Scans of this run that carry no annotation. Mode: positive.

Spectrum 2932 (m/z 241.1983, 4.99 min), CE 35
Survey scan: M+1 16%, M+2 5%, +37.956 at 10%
75.026 (789), 93.036 (999), 115.057 (87), 213.167 (66), 241.199 (403)

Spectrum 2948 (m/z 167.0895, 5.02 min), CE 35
56.965 (119), 79.054 (43), 84.960 (931), 102.970 (132), 104.058 (213), 121.084 (999)

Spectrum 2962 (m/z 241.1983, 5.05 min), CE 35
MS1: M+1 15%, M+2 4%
75.026 (881), 93.037 (999), 115.057 (85), 213.167 (64), 241.199 (423)

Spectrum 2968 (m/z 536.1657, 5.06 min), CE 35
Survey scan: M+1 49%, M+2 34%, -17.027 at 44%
73.047 (132), 149.045 (319), 167.055 (166), 225.043 (66), 239.095 (48), 281.052 (388), 283.031 (62), 299.062 (999), 344.977 (169), 359.029 (96), 415.038 (175), 503.109 (275), 519.140 (80), 536.164 (55)

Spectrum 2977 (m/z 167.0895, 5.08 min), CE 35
56.965 (111), 79.054 (49), 84.960 (955), 102.970 (143), 104.058 (193), 121.084 (999)

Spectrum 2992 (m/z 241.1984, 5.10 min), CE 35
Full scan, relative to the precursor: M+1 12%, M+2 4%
75.026 (804), 93.037 (999), 115.057 (83), 213.167 (80), 241.199 (437)

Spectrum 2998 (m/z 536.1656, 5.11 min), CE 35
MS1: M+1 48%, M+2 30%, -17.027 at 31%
73.047 (116), 91.057 (54), 149.045 (269), 167.055 (138), 221.085 (57), 225.043 (63), 281.052 (355), 283.031 (70), 299.062 (999), 344.977 (222), 359.030 (114), 415.038 (203), 503.109 (194), 519.140 (77)

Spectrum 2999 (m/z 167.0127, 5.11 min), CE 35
56.965 (102), 79.054 (40), 84.960 (986), 102.970 (150), 104.058 (189), 121.084 (999)

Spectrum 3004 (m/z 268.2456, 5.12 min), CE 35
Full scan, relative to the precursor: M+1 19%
59.031 (224), 61.010 (66), 73.047 (143), 75.026 (223), 77.042 (275), 91.057 (248), 93.037 (284), 105.073 (98), 119.089 (90), 133.104 (47), 136.062 (999), 191.178 (46), 227.220 (62), 245.230 (212)

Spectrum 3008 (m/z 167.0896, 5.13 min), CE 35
56.965 (104), 84.960 (966), 102.970 (151), 104.058 (204), 121.084 (999)

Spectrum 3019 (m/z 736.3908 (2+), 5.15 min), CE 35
149.621 (270), 256.130 (486), 599.828 (999), 600.329 (620), 611.835 (208), 620.341 (209), 660.871 (211), 661.371 (466), 736.394 (955), 879.507 (398), 1037.614 (242), 1198.647 (862), 1199.650 (544), 1239.673 (222)

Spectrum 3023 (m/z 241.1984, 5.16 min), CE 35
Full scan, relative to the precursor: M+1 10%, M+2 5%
75.026 (728), 93.036 (999), 115.057 (96), 213.167 (68), 241.198 (365)

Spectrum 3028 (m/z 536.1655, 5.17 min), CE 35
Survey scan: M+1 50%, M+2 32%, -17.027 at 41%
73.047 (128), 91.057 (72), 149.045 (267), 167.055 (190), 221.084 (75), 239.095 (62), 281.051 (450), 283.031 (90), 299.062 (999), 344.976 (218), 359.028 (96), 415.037 (228), 503.108 (229), 519.139 (98)

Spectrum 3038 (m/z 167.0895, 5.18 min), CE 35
56.965 (119), 79.054 (43), 84.960 (999), 102.970 (153), 104.058 (176), 121.084 (971)

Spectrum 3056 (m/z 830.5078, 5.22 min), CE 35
818.257 (70), 819.586 (32), 819.677 (30), 819.841 (39), 819.926 (43), 822.417 (34), 823.002 (31), 824.418 (39), 824.507 (36), 825.760 (88), 827.099 (35), 828.928 (61), 829.007 (88), 830.511 (999)

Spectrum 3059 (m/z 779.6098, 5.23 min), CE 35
260.107 (50), 725.931 (45), 726.510 (106), 726.622 (123), 726.733 (105), 726.843 (61), 726.951 (40), 777.886 (44), 777.978 (52), 778.069 (75), 779.612 (999)

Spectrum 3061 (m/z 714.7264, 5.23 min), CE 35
260.107 (67), 653.858 (79), 653.958 (92), 654.058 (100), 654.159 (133), 654.259 (104), 654.359 (91), 678.383 (48), 678.719 (54), 713.063 (85), 713.146 (113), 714.727 (999)

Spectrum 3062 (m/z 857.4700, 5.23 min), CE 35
260.107 (28), 725.930 (27), 726.432 (25), 817.071 (28), 817.197 (48), 817.322 (52), 817.447 (72), 817.573 (53), 817.699 (35), 855.574 (36), 855.673 (55), 855.772 (31), 855.873 (55), 857.473 (999)

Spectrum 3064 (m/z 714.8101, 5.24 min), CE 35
178.285 (75), 260.107 (87), 546.310 (71), 653.859 (87), 653.959 (94), 654.060 (131), 654.160 (96), 654.260 (98), 682.636 (66), 713.064 (77), 713.148 (124), 713.231 (139), 714.811 (999)

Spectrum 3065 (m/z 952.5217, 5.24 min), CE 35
260.107 (33), 725.932 (20), 913.904 (22), 933.940 (34), 934.083 (32), 944.520 (21), 947.743 (26), 950.414 (21), 950.526 (39), 950.639 (52), 950.749 (55), 950.858 (37), 950.970 (38), 952.528 (999)

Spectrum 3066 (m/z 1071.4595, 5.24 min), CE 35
178.280 (15), 260.107 (33), 909.514 (15), 909.845 (17), 1064.336 (21), 1064.592 (18), 1064.842 (20), 1066.091 (18), 1069.216 (19), 1069.339 (45), 1069.462 (37), 1069.592 (39), 1069.710 (20), 1071.465 (999)

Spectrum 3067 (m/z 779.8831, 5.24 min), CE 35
260.107 (104), 678.720 (67), 725.932 (103), 726.403 (68), 726.509 (175), 726.621 (96), 726.732 (188), 726.844 (144), 726.951 (97), 775.522 (64), 777.797 (68), 777.885 (83), 778.161 (96), 779.883 (999)

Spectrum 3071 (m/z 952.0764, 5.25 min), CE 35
178.289 (462), 260.107 (668), 790.480 (393), 913.498 (368), 933.793 (546), 933.940 (631), 934.223 (461), 946.185 (435), 946.520 (433), 947.408 (506), 947.517 (422), 947.639 (529), 947.856 (391), 950.524 (999)

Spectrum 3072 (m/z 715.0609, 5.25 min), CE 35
178.281 (456), 260.107 (274), 653.959 (386), 654.060 (497), 654.160 (472), 654.260 (328), 654.360 (310), 682.635 (241), 713.063 (258), 713.229 (320), 713.313 (454), 713.396 (411), 713.479 (250), 715.062 (999)

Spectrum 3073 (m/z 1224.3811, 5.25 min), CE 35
178.282 (48), 260.107 (57), 373.191 (23), 909.842 (21), 1017.577 (33), 1064.340 (20), 1217.668 (23), 1217.818 (21), 1221.665 (21), 1221.953 (31), 1222.095 (36), 1222.239 (36), 1222.521 (24), 1224.385 (999)

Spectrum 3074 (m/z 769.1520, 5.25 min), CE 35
260.107 (44), 668.909 (42), 713.837 (45), 713.947 (55), 714.061 (105), 714.173 (48), 732.955 (32), 764.872 (32), 765.148 (35), 765.245 (32), 765.425 (45), 767.518 (53), 767.610 (69), 769.154 (999)

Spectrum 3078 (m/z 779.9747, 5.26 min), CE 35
178.283 (144), 260.107 (149), 726.508 (212), 726.621 (269), 726.732 (269), 726.843 (178), 726.952 (173), 727.178 (100), 777.795 (121), 777.976 (170), 778.159 (136), 778.250 (114), 779.975 (999)

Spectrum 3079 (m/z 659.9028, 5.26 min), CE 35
260.107 (128), 602.348 (145), 602.682 (185), 653.858 (179), 653.959 (461), 654.059 (557), 654.159 (917), 654.260 (564), 654.361 (156), 654.662 (125), 658.213 (165), 658.287 (314), 658.366 (379), 659.904 (999)

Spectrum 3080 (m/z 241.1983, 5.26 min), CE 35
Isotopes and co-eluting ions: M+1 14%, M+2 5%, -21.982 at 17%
75.026 (798), 93.036 (999), 115.057 (100), 213.167 (68), 241.199 (417)

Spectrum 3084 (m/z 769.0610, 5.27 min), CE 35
260.107 (80), 602.684 (57), 713.725 (57), 713.838 (106), 713.952 (152), 714.061 (154), 714.172 (137), 762.425 (51), 762.600 (68), 765.055 (49), 767.331 (91), 769.065 (999)

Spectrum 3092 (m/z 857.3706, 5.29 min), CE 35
260.107 (30), 726.431 (21), 817.072 (29), 817.197 (55), 817.323 (53), 817.448 (50), 817.572 (36), 851.571 (25), 852.872 (24), 853.170 (33), 855.569 (33), 855.672 (57), 855.770 (51), 857.373 (999)

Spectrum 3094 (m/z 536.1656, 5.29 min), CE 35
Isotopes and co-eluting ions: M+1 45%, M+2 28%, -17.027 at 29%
73.047 (88), 91.057 (107), 149.045 (259), 167.055 (155), 221.085 (78), 225.043 (70), 281.052 (345), 283.031 (72), 299.062 (999), 344.977 (199), 359.028 (133), 415.037 (215), 503.109 (288), 519.139 (110)

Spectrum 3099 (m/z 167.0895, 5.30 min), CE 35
56.965 (118), 84.960 (999), 102.970 (148), 104.057 (193), 121.084 (908)

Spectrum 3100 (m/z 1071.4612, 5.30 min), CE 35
178.285 (19), 260.107 (38), 1051.317 (17), 1062.967 (19), 1064.091 (19), 1064.206 (18), 1064.335 (46), 1064.464 (19), 1064.590 (38), 1064.711 (19), 1065.706 (30), 1066.333 (22), 1069.458 (49), 1071.462 (999)

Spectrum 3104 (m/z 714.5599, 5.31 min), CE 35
178.281 (226), 178.291 (82), 260.107 (110), 653.959 (105), 654.059 (227), 654.161 (220), 654.260 (259), 709.810 (86), 710.225 (91), 712.981 (112), 714.563 (999)

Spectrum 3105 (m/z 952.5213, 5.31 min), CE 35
260.107 (35), 373.192 (26), 789.974 (28), 790.478 (27), 933.653 (25), 946.405 (48), 947.632 (26), 948.192 (25), 950.521 (53), 950.635 (38), 950.743 (49), 950.859 (22), 950.972 (42), 952.525 (999)

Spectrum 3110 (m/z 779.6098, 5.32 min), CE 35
260.107 (52), 678.723 (46), 725.931 (49), 726.506 (91), 726.621 (191), 726.733 (117), 726.954 (59), 774.159 (52), 774.248 (58), 775.430 (44), 775.611 (53), 777.976 (64), 778.063 (104), 779.613 (999)

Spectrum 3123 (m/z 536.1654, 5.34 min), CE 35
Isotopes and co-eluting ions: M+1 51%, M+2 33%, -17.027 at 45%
73.047 (120), 91.057 (79), 149.045 (312), 167.055 (172), 221.084 (56), 225.043 (84), 281.051 (379), 299.062 (999), 344.977 (192), 359.030 (96), 415.038 (194), 503.109 (253), 519.140 (84), 536.163 (54)

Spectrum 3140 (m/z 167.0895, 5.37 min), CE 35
56.965 (139), 84.960 (999), 102.970 (149), 104.057 (144), 121.084 (763)

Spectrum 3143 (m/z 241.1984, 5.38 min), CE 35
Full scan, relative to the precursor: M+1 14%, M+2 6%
75.026 (750), 77.042 (41), 93.037 (999), 115.057 (78), 213.167 (55), 241.199 (441)

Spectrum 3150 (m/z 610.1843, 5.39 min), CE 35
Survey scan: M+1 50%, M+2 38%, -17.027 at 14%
91.057 (135), 149.045 (131), 221.084 (197), 239.095 (215), 281.052 (134), 285.009 (300), 299.063 (303), 315.014 (104), 355.071 (999), 400.985 (117), 415.036 (130), 450.122 (101), 565.755 (103), 610.187 (204)

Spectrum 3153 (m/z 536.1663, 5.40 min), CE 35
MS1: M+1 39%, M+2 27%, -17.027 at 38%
73.047 (111), 91.057 (61), 149.045 (276), 167.055 (193), 225.043 (71), 281.051 (356), 283.031 (69), 299.062 (999), 344.977 (252), 359.029 (113), 415.038 (189), 503.108 (283), 519.140 (116), 536.167 (103)

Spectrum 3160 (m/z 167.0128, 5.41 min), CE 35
56.965 (112), 79.054 (44), 84.960 (999), 102.970 (146), 104.058 (161), 121.084 (752), 125.986 (43)

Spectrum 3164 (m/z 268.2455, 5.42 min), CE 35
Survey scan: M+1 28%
59.031 (198), 61.010 (108), 73.047 (127), 75.026 (184), 77.042 (171), 91.057 (179), 93.036 (205), 105.073 (52), 107.852 (45), 119.089 (59), 133.104 (55), 136.062 (999), 228.948 (47), 245.230 (168)

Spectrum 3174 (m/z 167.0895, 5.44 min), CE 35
56.965 (110), 84.960 (999), 102.970 (144), 104.058 (139), 121.084 (684)

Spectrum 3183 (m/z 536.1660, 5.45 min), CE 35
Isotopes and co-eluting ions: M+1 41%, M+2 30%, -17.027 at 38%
73.047 (135), 91.057 (86), 149.045 (309), 167.055 (189), 225.043 (72), 239.095 (64), 281.051 (308), 283.031 (64), 299.062 (999), 344.977 (186), 359.030 (91), 415.038 (147), 503.109 (235), 519.139 (68)

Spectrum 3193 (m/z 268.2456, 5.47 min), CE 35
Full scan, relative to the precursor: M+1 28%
59.031 (239), 61.010 (87), 73.047 (193), 75.026 (192), 77.030 (43), 77.042 (264), 91.057 (218), 93.036 (251), 101.077 (48), 105.073 (98), 136.062 (999), 138.837 (43), 171.891 (49), 245.230 (235)

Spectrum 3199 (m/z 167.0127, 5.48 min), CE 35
56.965 (128), 79.054 (43), 84.960 (999), 102.970 (152), 104.058 (170), 121.084 (733)

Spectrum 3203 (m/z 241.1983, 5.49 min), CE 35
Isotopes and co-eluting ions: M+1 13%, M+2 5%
75.026 (661), 93.037 (999), 115.057 (85), 213.167 (81), 241.199 (420)

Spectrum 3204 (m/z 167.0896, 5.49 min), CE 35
56.965 (119), 84.960 (999), 102.970 (153), 104.058 (140), 121.084 (726)

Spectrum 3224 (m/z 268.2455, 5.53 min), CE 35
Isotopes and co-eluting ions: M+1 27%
59.031 (175), 61.010 (158), 61.934 (42), 73.047 (176), 75.026 (149), 77.042 (209), 81.917 (55), 91.057 (240), 93.037 (166), 105.073 (113), 136.062 (999), 181.962 (47), 227.220 (98), 245.230 (212)

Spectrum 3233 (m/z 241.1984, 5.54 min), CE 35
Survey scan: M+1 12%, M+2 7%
75.026 (772), 93.036 (999), 115.057 (86), 213.167 (113), 241.199 (467)

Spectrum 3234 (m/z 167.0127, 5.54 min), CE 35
56.965 (108), 84.960 (999), 102.970 (147), 104.058 (122), 121.084 (643)

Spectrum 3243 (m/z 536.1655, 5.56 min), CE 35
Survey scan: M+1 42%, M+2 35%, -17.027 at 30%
73.047 (109), 91.057 (66), 149.045 (305), 167.055 (147), 223.064 (51), 225.043 (76), 281.051 (307), 283.031 (90), 299.062 (999), 344.977 (168), 359.029 (125), 415.037 (200), 503.109 (219), 519.139 (108)

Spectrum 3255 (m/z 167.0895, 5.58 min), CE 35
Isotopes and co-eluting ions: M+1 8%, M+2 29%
56.965 (69), 84.960 (542), 102.970 (80), 104.058 (175), 121.084 (999)

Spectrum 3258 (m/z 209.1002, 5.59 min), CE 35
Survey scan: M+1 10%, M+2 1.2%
104.058 (56), 121.084 (999), 163.095 (41), 167.090 (124)

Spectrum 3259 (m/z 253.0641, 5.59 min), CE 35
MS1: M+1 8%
93.037 (67), 96.069 (38), 98.984 (268), 167.826 (39), 193.084 (87), 245.844 (37), 253.064 (999)

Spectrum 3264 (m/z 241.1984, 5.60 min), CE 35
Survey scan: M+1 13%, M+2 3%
75.026 (742), 93.037 (999), 115.057 (83), 213.167 (53), 241.199 (440)

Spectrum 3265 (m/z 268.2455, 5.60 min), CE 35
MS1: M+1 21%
59.031 (164), 61.010 (79), 73.047 (146), 75.026 (176), 77.042 (187), 79.021 (44), 91.057 (179), 93.036 (168), 105.073 (76), 119.089 (56), 136.062 (999), 245.230 (166)

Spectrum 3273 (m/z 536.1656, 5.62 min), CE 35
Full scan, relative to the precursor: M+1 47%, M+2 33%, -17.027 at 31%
73.047 (88), 91.057 (82), 149.045 (302), 167.055 (204), 223.064 (78), 225.043 (83), 281.051 (303), 299.062 (999), 344.977 (204), 359.029 (107), 415.037 (195), 503.108 (279), 519.139 (74), 536.168 (78)

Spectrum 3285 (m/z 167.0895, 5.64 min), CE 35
56.965 (103), 84.960 (999), 102.970 (149), 104.058 (166), 121.084 (781)

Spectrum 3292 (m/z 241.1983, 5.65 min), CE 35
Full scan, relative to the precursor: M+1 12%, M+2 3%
75.026 (568), 93.037 (999), 115.057 (75), 116.053 (59), 213.167 (66), 241.199 (409)

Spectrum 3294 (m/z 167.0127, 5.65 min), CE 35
56.965 (118), 84.960 (999), 102.970 (149), 104.058 (155), 121.084 (767)

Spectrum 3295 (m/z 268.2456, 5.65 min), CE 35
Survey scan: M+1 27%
59.031 (147), 61.010 (75), 73.047 (198), 75.026 (248), 77.042 (320), 79.021 (62), 87.063 (72), 91.057 (261), 93.036 (257), 105.073 (119), 136.062 (999), 227.219 (107), 245.230 (238), 246.086 (53)

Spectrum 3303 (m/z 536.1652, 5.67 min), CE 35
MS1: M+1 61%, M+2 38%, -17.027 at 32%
73.047 (83), 91.057 (54), 149.045 (249), 167.055 (134), 221.084 (71), 281.051 (309), 283.031 (51), 299.062 (999), 344.977 (176), 359.029 (106), 415.038 (145), 503.109 (288), 519.138 (55), 536.166 (51)

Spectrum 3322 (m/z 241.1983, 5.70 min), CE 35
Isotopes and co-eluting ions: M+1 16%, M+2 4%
75.026 (599), 93.037 (999), 115.057 (65), 116.052 (67), 213.167 (75), 241.199 (400)

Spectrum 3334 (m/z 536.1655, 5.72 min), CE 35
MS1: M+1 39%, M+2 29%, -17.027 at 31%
73.047 (85), 91.057 (79), 149.045 (251), 167.055 (159), 225.043 (77), 239.095 (78), 281.051 (363), 299.062 (999), 344.977 (181), 359.029 (101), 415.037 (152), 503.108 (247), 519.140 (84), 536.167 (70)

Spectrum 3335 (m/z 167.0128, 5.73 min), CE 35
56.965 (124), 84.960 (999), 102.970 (150), 104.057 (138), 107.085 (41), 121.084 (633), 125.986 (40)

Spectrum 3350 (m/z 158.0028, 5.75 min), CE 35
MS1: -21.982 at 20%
60.986 (76), 70.065 (41), 72.044 (45), 78.997 (485), 84.044 (46), 95.085 (41), 97.007 (999), 98.060 (47), 106.992 (788), 112.075 (116), 125.002 (582)

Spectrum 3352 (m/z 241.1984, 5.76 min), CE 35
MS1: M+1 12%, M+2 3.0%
75.026 (575), 93.037 (999), 115.057 (54), 116.052 (71), 213.167 (76), 241.199 (382)

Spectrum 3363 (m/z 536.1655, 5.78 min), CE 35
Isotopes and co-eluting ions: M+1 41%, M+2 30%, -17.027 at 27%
73.047 (87), 91.057 (89), 149.045 (319), 167.055 (200), 221.084 (69), 225.043 (78), 281.051 (392), 283.031 (70), 299.062 (999), 344.977 (223), 359.029 (108), 415.037 (199), 503.108 (280), 519.139 (92)

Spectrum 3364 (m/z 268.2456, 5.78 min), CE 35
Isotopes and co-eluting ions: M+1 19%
59.031 (153), 61.010 (58), 73.047 (112), 75.026 (183), 77.042 (238), 79.021 (45), 91.057 (224), 93.037 (265), 105.073 (85), 119.089 (54), 136.062 (999), 186.940 (51), 227.220 (66), 245.230 (176)

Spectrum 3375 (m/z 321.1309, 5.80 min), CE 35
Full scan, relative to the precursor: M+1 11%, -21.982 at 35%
83.963 (45), 105.861 (46), 136.179 (44), 203.849 (45), 260.816 (42), 263.326 (47), 294.777 (45), 296.983 (44), 321.131 (999)

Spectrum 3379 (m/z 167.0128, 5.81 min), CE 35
56.965 (106), 79.054 (46), 84.960 (999), 102.970 (144), 104.058 (104), 107.085 (62), 121.084 (624)

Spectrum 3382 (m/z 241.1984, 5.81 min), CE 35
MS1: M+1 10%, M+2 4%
75.026 (552), 93.036 (999), 115.057 (59), 116.052 (55), 213.167 (57), 241.198 (361)

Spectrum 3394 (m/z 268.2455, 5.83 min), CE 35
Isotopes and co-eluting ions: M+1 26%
59.031 (170), 61.010 (65), 63.889 (48), 73.028 (47), 73.047 (157), 75.026 (194), 77.042 (201), 79.021 (46), 91.057 (197), 93.037 (192), 105.073 (63), 136.062 (999), 227.219 (78), 245.230 (115)

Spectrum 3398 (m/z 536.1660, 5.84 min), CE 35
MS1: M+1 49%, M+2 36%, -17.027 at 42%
73.047 (96), 91.057 (74), 149.045 (199), 167.055 (171), 239.095 (56), 281.051 (332), 283.031 (70), 299.062 (999), 344.977 (208), 359.029 (93), 415.038 (201), 503.108 (313), 519.141 (103), 536.166 (58)

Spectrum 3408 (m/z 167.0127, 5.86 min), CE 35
56.965 (112), 79.054 (42), 84.960 (999), 102.970 (146), 104.058 (116), 107.086 (53), 121.084 (612)

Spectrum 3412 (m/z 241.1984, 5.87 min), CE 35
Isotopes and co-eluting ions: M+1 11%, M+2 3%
75.026 (563), 93.037 (999), 115.057 (56), 116.053 (92), 213.167 (73), 241.199 (419)

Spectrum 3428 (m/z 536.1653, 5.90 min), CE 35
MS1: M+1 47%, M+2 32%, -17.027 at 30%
73.047 (93), 91.057 (72), 149.045 (207), 167.055 (150), 225.043 (86), 239.095 (73), 281.051 (341), 283.031 (80), 299.062 (999), 344.977 (190), 359.029 (82), 415.037 (172), 503.109 (251), 519.140 (82)

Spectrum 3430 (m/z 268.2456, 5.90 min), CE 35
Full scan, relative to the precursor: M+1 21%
59.031 (179), 61.010 (49), 73.047 (129), 75.026 (175), 77.042 (236), 91.057 (228), 93.036 (203), 105.073 (82), 119.089 (58), 136.062 (999), 161.135 (51), 168.133 (52), 227.219 (70), 245.230 (184)

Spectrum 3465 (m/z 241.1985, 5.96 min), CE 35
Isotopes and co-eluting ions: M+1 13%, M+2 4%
75.026 (846), 93.037 (999), 115.057 (92), 213.168 (85), 241.199 (430)

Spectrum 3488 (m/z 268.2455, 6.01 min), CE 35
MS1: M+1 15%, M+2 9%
59.031 (144), 61.010 (79), 73.047 (155), 75.026 (189), 77.042 (190), 91.057 (198), 93.037 (276), 105.073 (80), 119.089 (40), 136.062 (999), 227.220 (66), 245.230 (158)

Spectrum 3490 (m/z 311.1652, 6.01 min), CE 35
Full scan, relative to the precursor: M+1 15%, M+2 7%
62.932 (31), 112.131 (36), 195.897 (35), 198.838 (33), 201.760 (34), 311.166 (999)

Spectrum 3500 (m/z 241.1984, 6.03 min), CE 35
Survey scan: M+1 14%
75.026 (763), 93.037 (999), 115.057 (89), 213.167 (67), 241.199 (469)

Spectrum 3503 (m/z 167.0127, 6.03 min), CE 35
56.965 (105), 84.960 (999), 102.970 (164), 104.058 (94), 107.086 (40), 121.084 (524), 125.986 (46)

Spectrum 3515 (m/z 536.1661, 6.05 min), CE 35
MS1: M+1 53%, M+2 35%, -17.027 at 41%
73.047 (72), 91.057 (61), 149.045 (267), 167.055 (171), 225.044 (57), 281.052 (310), 283.031 (76), 299.062 (999), 344.977 (209), 359.029 (73), 415.037 (179), 503.109 (211), 519.140 (76)

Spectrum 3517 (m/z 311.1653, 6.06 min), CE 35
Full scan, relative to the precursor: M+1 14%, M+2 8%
136.061 (25), 200.068 (21), 230.159 (24), 247.067 (25), 311.165 (999)

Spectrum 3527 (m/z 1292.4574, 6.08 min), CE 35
178.289 (595), 244.094 (704), 1165.829 (462), 1206.785 (999), 1206.985 (834), 1207.188 (945), 1207.388 (877), 1207.586 (740), 1247.114 (631), 1247.368 (624), 1247.615 (583), 1265.124 (635), 1289.079 (479), 1289.252 (515)

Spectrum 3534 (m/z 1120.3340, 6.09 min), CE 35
178.280 (999), 178.290 (894), 244.093 (909), 357.141 (575), 969.074 (524), 1084.512 (608), 1109.541 (509), 1109.737 (474), 1110.723 (476), 1116.470 (892), 1116.904 (545)

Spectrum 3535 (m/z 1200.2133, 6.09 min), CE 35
178.286 (999), 244.093 (682), 357.141 (469), 1109.340 (453), 1165.327 (490), 1165.576 (601), 1165.826 (595), 1196.827 (563)

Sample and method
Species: Homo sapiens
Acquired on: Thermo Orbitrap Fusion Lumos Tribrid
This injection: method: reversed-phase positive mode; clinical group: leukemia; material: pre-infusion CD19 CAR-T cells; sample source: CAR-T cells; outcome: Long term responders
Project: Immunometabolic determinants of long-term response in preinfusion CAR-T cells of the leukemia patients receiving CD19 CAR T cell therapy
